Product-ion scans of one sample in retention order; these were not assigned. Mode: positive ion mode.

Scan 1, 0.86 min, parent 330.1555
83.899 6
139.157 9
145.186 42
186.078 100
192.982 9
196.232 8
198.053 10
198.994 7
238.194 9
254.734 6
258.201 24
259.253 9
272.146 21
273.142 16
288.902 19
294.129 33
295.244 6
303.122 6
307.255 8
311.373 30
312.348 53
313.239 24

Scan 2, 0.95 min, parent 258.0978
62.030 3
111.017 3
142.169 8
179.151 4
184.114 6
185.188 4
186.198 2
186.993 2
198.948 3
199.976 5
215.951 9
226.190 15
235.039 5
240.272 100
241.209 16

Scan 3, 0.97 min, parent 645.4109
251.069 6
301.193 11
311.939 8
362.026 15
398.860 14
419.981 13
455.437 9
499.769 31
510.453 6
528.997 10
540.110 43
559.323 23
584.488 9
585.198 6
587.278 23
609.140 9
610.154 8
627.476 90
628.594 100
634.985 13
635.883 32
636.588 9

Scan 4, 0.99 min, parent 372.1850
129.068 14
147.002 16
186.048 5
195.137 7
202.999 6
205.979 6
229.078 15
260.250 19
285.335 5
300.339 13
312.170 14
313.267 8
330.044 5
334.137 9
336.094 18
337.218 29
344.271 5
353.319 9
354.398 100
355.219 64
356.180 25
363.735 13

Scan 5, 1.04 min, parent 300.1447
185.232 5
186.218 3
200.074 8
213.216 2
224.239 6
230.176 4
230.854 7
232.266 3
240.162 19
241.042 12
254.198 6
255.137 5
259.880 6
261.943 6
265.202 8
272.229 3
277.097 5
282.270 100
283.257 49

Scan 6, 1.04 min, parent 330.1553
145.105 9
186.059 15
258.098 2
330.156 100

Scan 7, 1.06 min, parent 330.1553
73.001 23
145.091 15
174.881 5
186.086 100
199.228 6
251.814 7
257.247 6
258.163 24
269.702 19
270.320 11
271.201 8
272.113 9
273.068 11
286.129 24
288.959 11
289.753 6
294.047 44
302.281 10
306.926 6
307.776 5
312.051 62
312.877 19

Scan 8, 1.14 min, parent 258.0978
142.130 21
151.038 4
154.993 4
171.156 5
183.078 3
184.045 13
185.986 3
188.088 8
198.065 9
198.891 4
199.864 3
202.040 4
216.874 2
222.123 3
226.238 8
229.087 3
239.295 6
240.203 100
241.169 16

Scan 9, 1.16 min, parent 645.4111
199.232 9
431.908 15
442.845 19
446.651 25
459.188 10
508.176 39
527.055 9
530.294 10
531.152 14
557.601 38
559.090 51
569.376 32
586.132 13
587.175 9
588.251 10
600.791 18
609.195 10
610.050 20
627.532 100
628.656 91
634.122 15
636.567 9

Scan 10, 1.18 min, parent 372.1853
130.105 4
185.987 7
216.936 9
244.098 4
260.201 10
273.832 13
297.091 4
301.171 4
312.745 15
314.147 9
315.193 8
326.204 4
328.314 8
334.207 13
336.016 8
337.136 8
340.766 4
350.047 4
354.430 100
355.293 53
356.082 13
363.399 10

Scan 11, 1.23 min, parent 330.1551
145.105 8
186.058 14
258.098 2
330.156 100

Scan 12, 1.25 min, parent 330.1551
98.942 13
103.015 7
133.014 5
145.104 19
186.095 66
187.206 10
200.200 16
231.143 5
238.236 8
258.149 55
268.993 12
269.990 10
270.939 30
272.288 11
273.092 18
285.120 12
292.031 17
294.045 19
295.266 13
301.307 6
312.320 100
313.310 36

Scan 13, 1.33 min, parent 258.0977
62.073 3
106.114 2
113.096 4
133.012 4
171.002 25
171.919 4
184.117 26
184.941 4
195.238 4
198.086 7
202.168 3
207.999 4
214.089 10
216.140 12
216.961 12
226.173 10
235.045 5
240.276 100
241.255 26
244.210 3
248.910 3

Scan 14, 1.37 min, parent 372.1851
123.002 15
147.047 17
178.169 19
186.071 58
228.228 21
242.114 26
257.036 22
260.274 54
312.344 16
314.206 34
315.171 16
316.386 22
326.351 15
327.177 14
334.133 33
336.195 14
337.193 29
353.181 31
354.273 100
355.284 90
356.116 19
363.212 15

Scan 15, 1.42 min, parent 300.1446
106.121 17
123.031 3
146.088 3
190.209 5
213.186 8
256.238 2
258.870 3
261.951 2
265.217 5
268.172 3
270.178 4
282.334 100
283.260 16
291.266 2

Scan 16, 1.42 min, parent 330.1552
145.105 8
186.058 15
258.098 2
330.156 100

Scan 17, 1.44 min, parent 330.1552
80.097 6
101.107 9
137.058 6
145.144 21
149.058 13
161.156 6
175.111 6
186.077 83
208.240 6
252.107 6
253.188 11
253.970 9
257.281 6
270.104 13
271.157 27
273.276 8
276.302 4
289.094 8
294.150 16
295.310 18
307.265 17
312.072 100

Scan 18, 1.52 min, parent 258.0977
78.940 2
86.059 9
102.095 2
106.129 24
142.181 22
144.017 7
147.164 11
159.148 6
165.172 4
184.048 19
198.132 10
198.873 4
200.010 3
212.042 3
214.203 2
215.173 3
216.834 9
220.006 5
229.022 2
235.093 7
240.181 100
241.050 19

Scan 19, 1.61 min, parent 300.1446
81.010 3
103.073 3
114.116 4
139.155 5
170.211 5
210.103 2
229.251 8
230.270 5
236.231 3
240.162 4
242.008 3
242.941 8
255.301 4
259.116 3
264.128 12
265.231 4
269.217 4
277.185 3
282.199 100
283.155 20

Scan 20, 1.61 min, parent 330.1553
145.105 9
186.058 14
258.098 2
330.156 100

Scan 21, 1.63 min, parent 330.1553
106.062 10
145.048 21
163.012 4
175.018 15
186.104 100
191.031 3
193.204 6
225.232 4
228.174 5
254.283 9
255.196 9
258.150 20
259.325 6
270.037 12
271.068 3
272.202 15
273.072 3
288.244 7
293.919 20
295.346 16
298.280 15
312.346 84

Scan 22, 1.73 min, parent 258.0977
88.109 7
103.014 2
150.999 4
171.170 5
184.173 5
184.924 2
188.008 7
189.990 7
198.123 3
202.204 8
213.130 3
216.994 6
219.975 7
223.250 7
226.176 9
230.292 5
240.267 100
241.159 24
244.308 5

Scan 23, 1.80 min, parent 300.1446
165.131 3
180.963 3
213.113 7
219.243 4
240.227 9
242.065 9
243.860 3
256.251 9
259.146 9
263.270 6
268.747 3
273.062 4
277.013 2
281.342 13
282.257 100
283.268 47

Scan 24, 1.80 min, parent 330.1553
145.105 9
186.058 14
258.098 2
330.156 100

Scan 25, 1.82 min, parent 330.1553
145.092 27
170.146 8
186.155 100
187.175 13
216.253 10
229.212 5
230.101 6
242.187 7
252.316 7
258.205 11
259.205 6
270.070 24
271.058 18
272.160 18
285.350 8
286.279 12
287.861 12
289.001 11
294.190 29
311.270 12
312.383 59
313.343 32

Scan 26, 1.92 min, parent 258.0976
120.118 2
129.016 3
141.071 3
170.121 10
171.113 2
173.093 2
184.119 9
195.024 4
214.259 7
222.159 8
226.116 8
231.227 3
239.294 7
240.217 100
241.217 15

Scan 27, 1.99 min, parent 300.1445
88.113 2
103.079 7
106.127 4
199.232 5
200.167 3
229.203 6
232.117 5
242.215 7
254.208 6
255.271 6
258.945 10
265.175 5
282.211 100
283.266 28
285.931 3

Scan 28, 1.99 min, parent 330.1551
145.105 8
186.058 14
258.098 2
330.156 100

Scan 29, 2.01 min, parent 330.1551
118.022 9
145.047 15
186.107 100
201.062 9
238.283 9
240.283 15
256.139 8
257.949 31
268.257 15
270.034 44
271.049 11
272.183 9
273.038 9
288.112 20
288.829 15
292.108 9
294.214 34
302.241 26
303.232 18
311.244 20
312.297 51
313.231 31

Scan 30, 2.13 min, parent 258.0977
106.071 22
140.142 9
143.173 16
170.063 14
171.135 8
184.071 23
186.090 5
197.894 7
202.257 7
204.098 4
214.039 6
216.908 4
226.283 6
227.047 7
228.152 4
230.241 4
231.197 13
238.234 4
239.268 7
240.219 100
241.285 24
243.779 4

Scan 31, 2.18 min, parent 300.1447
102.025 2
105.084 4
106.117 8
107.058 5
169.139 5
199.202 3
200.084 6
212.140 8
229.217 2
255.267 2
256.856 3
259.028 3
264.294 9
268.318 5
272.221 3
281.692 16
282.324 100
283.351 14
285.328 5

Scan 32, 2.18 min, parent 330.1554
145.105 8
186.058 14
258.098 2
330.156 100

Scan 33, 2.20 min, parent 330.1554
75.031 11
145.146 32
149.851 13
175.085 13
185.989 100
186.867 11
195.241 11
209.124 13
242.266 18
244.191 19
250.285 19
256.300 11
268.231 29
269.205 35
270.104 25
271.003 32
287.198 17
288.967 12
307.181 26
307.949 21
312.367 91
313.275 65

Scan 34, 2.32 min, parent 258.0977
142.125 10
146.180 2
146.973 3
159.064 2
160.156 3
170.169 19
171.142 8
184.082 17
186.014 3
196.964 6
198.106 9
198.936 4
212.237 7
214.127 4
223.266 2
226.211 6
240.280 100
241.181 20

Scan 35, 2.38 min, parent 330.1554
145.105 9
186.059 15
258.098 1
330.157 100

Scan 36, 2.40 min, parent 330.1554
175.169 8
186.035 34
193.172 4
202.137 8
210.160 22
240.156 6
242.282 8
258.124 6
263.209 30
267.291 5
268.240 10
269.276 8
270.261 11
281.234 5
284.290 7
285.276 10
286.240 7
295.043 9
298.214 16
311.304 13
312.269 100
313.250 17

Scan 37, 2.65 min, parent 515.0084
104.992 30
128.954 4
186.996 100
268.999 46

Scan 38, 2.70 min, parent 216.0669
84.976 58
111.047 17
115.124 4
127.990 100
145.127 3
148.105 3
154.016 15
156.115 8
157.060 17
158.003 4
175.099 9
176.044 6
182.040 4
198.180 12
199.164 10

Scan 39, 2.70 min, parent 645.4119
128.953 11
133.086 5
234.918 20
316.921 100
340.887 2
398.840 7
398.925 8
645.409 4

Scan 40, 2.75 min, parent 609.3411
445.146 5
460.033 5
495.909 6
527.096 16
544.673 5
557.709 7
569.317 9
590.476 4
591.429 8
592.438 100

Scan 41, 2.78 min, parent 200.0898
112.050 40
139.058 8
140.081 31
143.128 100
154.169 2
155.179 4
156.136 3
157.112 45
157.994 11
159.112 25
168.034 6
172.192 5
182.148 29

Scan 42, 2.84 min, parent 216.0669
85.112 35
100.066 7
110.965 13
117.108 6
127.980 63
128.952 6
152.100 7
154.094 12
160.084 15
174.903 7
182.015 6
198.242 100
199.165 10

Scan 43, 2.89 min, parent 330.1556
145.105 8
186.058 14
258.098 2
330.156 100

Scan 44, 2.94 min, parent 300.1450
79.082 8
93.104 12
146.098 4
180.979 4
199.142 6
201.165 5
213.253 10
227.215 9
230.748 14
237.268 16
240.206 6
258.257 11
268.322 12
273.265 17
282.288 100
283.219 86

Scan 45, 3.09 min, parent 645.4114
221.169 5
286.305 7
410.941 6
414.108 4
422.346 4
487.785 21
490.157 11
494.585 5
501.168 18
529.108 5
542.555 34
547.563 24
563.266 5
585.155 15
587.052 7
588.318 6
607.080 4
609.421 14
611.099 5
627.488 100
628.527 73
635.819 5

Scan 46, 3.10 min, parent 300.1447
96.094 6
106.089 4
109.028 6
141.944 4
156.166 4
163.102 6
184.169 5
187.047 5
194.189 8
200.053 13
232.196 7
240.251 11
241.065 10
243.190 13
253.175 6
259.053 6
272.283 6
273.330 8
281.301 12
282.220 100
283.259 69
284.229 12

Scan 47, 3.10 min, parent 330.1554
145.105 8
186.059 14
258.098 2
330.156 100

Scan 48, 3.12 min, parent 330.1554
73.078 15
145.167 27
177.023 6
185.979 30
187.198 14
205.199 20
230.171 4
233.157 7
241.278 11
258.259 6
267.278 11
272.097 15
272.956 8
282.152 4
293.858 9
295.283 21
307.101 9
310.379 4
311.270 26
312.287 100
313.187 58
321.020 6

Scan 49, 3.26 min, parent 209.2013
72.077 3
100.094 3
127.130 3
139.160 6
149.041 73
151.178 9
163.021 3
167.003 36
167.818 4
188.960 3
191.076 100

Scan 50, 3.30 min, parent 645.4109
420.023 11
460.372 9
471.689 22
478.550 24
508.974 25
525.311 8
526.977 8
536.438 20
553.701 31
577.704 9
585.233 8
587.044 35
588.219 12
607.415 10
608.102 11
609.141 15
615.304 9
618.867 10
624.621 16
627.526 100
628.616 92
633.406 8

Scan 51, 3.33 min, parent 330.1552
102.091 2
145.105 8
186.059 14
258.098 2
330.156 100

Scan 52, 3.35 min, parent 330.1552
88.085 2
102.080 45
145.147 3
184.187 6
185.160 3
186.103 22
198.254 4
215.999 4
258.219 4
269.317 8
272.077 7
291.186 5
294.279 10
295.174 2
298.322 7
306.283 3
311.268 53
312.245 100
314.907 4

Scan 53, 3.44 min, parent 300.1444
105.100 5
106.082 15
122.131 5
139.933 5
149.137 14
164.026 10
189.964 5
193.929 54
195.020 9
212.085 12
214.183 5
239.287 8
241.127 5
242.113 7
243.168 9
254.281 7
255.154 7
256.287 13
272.297 17
274.115 6
282.243 100
283.150 40

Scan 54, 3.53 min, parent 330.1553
145.105 8
186.059 14
230.139 1
258.098 2
330.156 100

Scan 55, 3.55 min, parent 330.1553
73.057 8
102.107 19
113.001 5
130.090 6
159.921 5
186.099 40
187.172 4
192.991 4
230.153 29
253.128 4
256.273 7
258.105 13
260.270 5
269.982 23
273.235 14
287.073 10
289.174 6
293.300 4
294.320 11
311.351 58
312.374 100
313.280 18

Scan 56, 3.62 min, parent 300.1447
153.060 9
161.170 2
163.821 5
176.968 3
182.194 3
193.964 2
213.162 5
240.203 6
241.916 12
255.289 9
256.225 11
258.111 8
277.011 2
278.223 9
282.200 100
283.110 31
283.915 3

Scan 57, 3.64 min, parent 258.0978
80.085 3
89.094 5
144.145 7
144.961 3
156.116 9
158.977 3
168.004 3
184.122 7
194.041 6
195.093 13
196.034 47
198.189 16
200.048 6
210.912 14
216.985 11
221.177 5
226.210 10
235.203 4
240.244 100
241.196 34

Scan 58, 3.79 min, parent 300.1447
93.031 6
103.014 2
133.074 2
158.010 3
194.027 4
212.270 3
234.048 3
240.216 10
241.028 6
252.188 3
254.250 6
255.263 11
258.174 5
259.131 4
262.216 3
267.112 2
268.318 12
282.302 100
283.324 31
300.146 16

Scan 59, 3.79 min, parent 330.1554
145.105 8
186.058 14
258.098 2
330.156 100

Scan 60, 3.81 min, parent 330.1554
83.108 6
164.063 8
184.148 5
186.038 51
187.047 15
196.029 11
237.270 15
248.066 18
254.145 10
266.312 6
270.039 32
272.085 8
272.876 15
283.181 9
284.307 12
288.826 11
294.079 33
299.145 9
302.351 8
311.379 38
312.303 100
313.289 31

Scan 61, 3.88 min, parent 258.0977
113.109 2
118.127 3
135.154 3
159.871 3
170.196 7
184.148 8
202.194 3
214.149 8
218.048 4
226.118 16
227.079 3
235.126 5
240.272 100
241.226 26

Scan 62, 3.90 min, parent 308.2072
102.040 13
129.064 51
144.166 6
159.175 2
171.131 67
175.172 5
176.102 100
176.848 5
218.130 94
218.866 4
263.228 2
290.240 9
291.280 4

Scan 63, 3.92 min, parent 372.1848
129.043 59
147.029 28
148.836 25
186.020 25
204.237 19
216.266 14
241.283 17
242.020 17
254.221 14
259.257 16
260.288 19
310.361 16
312.290 26
313.917 44
315.310 35
329.352 14
330.285 25
336.271 84
342.180 19
355.378 100
356.204 38
363.377 31

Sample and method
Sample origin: Homo sapiens
Instrument: LTQ Orbitrap Velos
Study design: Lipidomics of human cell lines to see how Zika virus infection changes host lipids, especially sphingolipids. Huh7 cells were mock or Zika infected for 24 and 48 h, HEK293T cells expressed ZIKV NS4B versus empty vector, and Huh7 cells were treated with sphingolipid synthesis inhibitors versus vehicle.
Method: positive ion mode lipidomics, LC-MS/MS
Strain: HEK293T cell line
Material: cultured cells (lipid extract)
Genotype: empty vector control
Title: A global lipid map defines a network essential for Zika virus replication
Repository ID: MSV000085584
